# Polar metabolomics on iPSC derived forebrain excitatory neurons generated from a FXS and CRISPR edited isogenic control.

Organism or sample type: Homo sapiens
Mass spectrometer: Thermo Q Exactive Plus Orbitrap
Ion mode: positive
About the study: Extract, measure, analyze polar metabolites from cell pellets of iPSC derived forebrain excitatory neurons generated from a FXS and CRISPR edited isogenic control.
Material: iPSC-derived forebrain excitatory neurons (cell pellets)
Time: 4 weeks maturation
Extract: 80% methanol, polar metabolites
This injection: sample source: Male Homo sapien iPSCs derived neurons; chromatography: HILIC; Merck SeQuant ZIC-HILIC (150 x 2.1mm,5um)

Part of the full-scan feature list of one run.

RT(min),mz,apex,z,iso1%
5.60,153.089,1.2e5,-,-
5.62,739.282,4.2e5,1,42
5.62,81.045,3.8e5,-,-
5.62,534.123,3.6e5,-,-
5.62,342.169,3.4e5,-,-
5.62,168.077,2.7e5,-,-
5.62,82.052,2.3e5,-,-
5.62,139.050,1.2e5,-,-
5.62,236.043,1.1e5,-,-
5.62,157.074,1.0e5,-,-
5.62,143.118,9.0e4,-,-
5.65,216.086,2.4e5,-,-
5.65,781.248,1.3e5,-,-
5.67,535.120,4.2e5,-,-
5.67,85.029,2.5e5,-,-
5.67,197.999,2.5e5,-,-
5.69,198.116,3.5e5,-,-
5.69,771.222,2.6e5,-,-
5.69,953.401,2.6e5,-,-
5.72,174.149,4.4e5,-,-
5.72,99.091,3.3e5,-,-
5.72,515.161,2.9e5,-,-
5.72,129.139,1.9e5,-,-
5.72,312.195,1.3e5,-,-
5.74,152.037,2.8e5,-,-
5.74,406.167,2.1e5,-,-
5.74,615.228,2.0e5,-,-
5.74,760.584,1.9e5,-,-
5.74,242.098,1.8e5,-,-
5.74,213.123,1.7e5,-,-
5.74,213.094,1.5e5,-,-
5.77,106.087,4.8e5,-,-
5.77,173.128,4.3e5,-,-
5.77,132.096,3.5e5,-,-
5.77,136.022,2.1e5,-,-
5.77,200.087,2.0e5,-,-
5.77,955.398,1.2e5,-,-
5.79,221.095,2.0e5,-,-
5.79,115.076,1.7e5,-,-
5.79,235.075,1.6e5,-,-
5.79,105.045,1.2e5,-,-
5.81,80.050,3.7e5,-,-
5.81,87.094,2.8e5,-,-
5.81,299.044,2.5e5,-,-
5.81,237.091,2.1e5,-,-
5.81,239.148,1.3e5,-,-
5.81,81.920,9.9e4,-,-
5.81,179.093,9.7e4,-,-
5.84,239.225,3.2e5,-,-
5.84,79.042,2.6e5,-,-
5.84,152.057,1.4e5,-,-
5.84,169.133,1.2e5,-,-
5.86,297.159,4.0e5,-,-
5.86,81.920,1.2e5,-,-
5.88,86.100,4.8e5,-,-
5.88,127.073,1.4e5,-,-
5.91,204.087,4.3e5,-,-
5.91,753.249,3.5e5,1,37
5.91,388.157,2.7e5,-,-
5.91,239.133,2.1e5,-,-
5.91,155.118,1.9e5,-,-
5.91,146.081,1.8e5,-,-
5.91,157.134,1.4e5,-,-
5.91,141.102,1.3e5,-,-
5.91,153.102,1.1e5,-,-
5.91,200.164,1.0e5,-,-
5.91,210.112,9.8e4,-,-
5.93,759.267,4.1e5,1,48
5.93,710.273,3.3e5,1,41
5.93,302.114,3.0e5,-,-
5.93,140.082,2.3e5,-,-
5.93,409.211,2.2e5,-,-
5.93,102.055,2.0e5,-,-
5.93,85.077,1.5e5,-,-
5.93,190.077,1.1e5,-,-
5.93,120.066,1.1e5,-,-
5.93,192.175,9.5e4,-,-
5.93,168.113,8.5e4,-,-
5.93,189.067,8.0e4,-,-
5.93,775.232,7.7e4,-,-
5.93,170.092,7.0e4,-,-
5.93,656.210,6.8e4,-,-
5.96,222.116,2.2e5,-,-
5.96,143.082,1.7e5,-,-
5.96,781.249,1.7e5,-,-
5.96,280.139,1.3e5,-,-
5.96,134.118,1.3e5,-,-
5.96,678.192,1.1e5,-,-
5.96,262.128,1.0e5,-,-
5.96,223.075,9.2e4,-,-
5.96,761.587,8.4e4,-,-
5.96,142.065,7.0e4,-,-
5.96,113.091,4.9e4,-,-
5.98,132.081,4.5e5,-,-
5.98,521.169,3.1e5,-,-
5.98,170.060,2.6e5,-,-
5.98,87.027,1.3e5,-,-
5.98,163.098,1.3e5,-,-
5.98,543.151,1.2e5,-,-
5.98,128.082,9.4e4,-,-
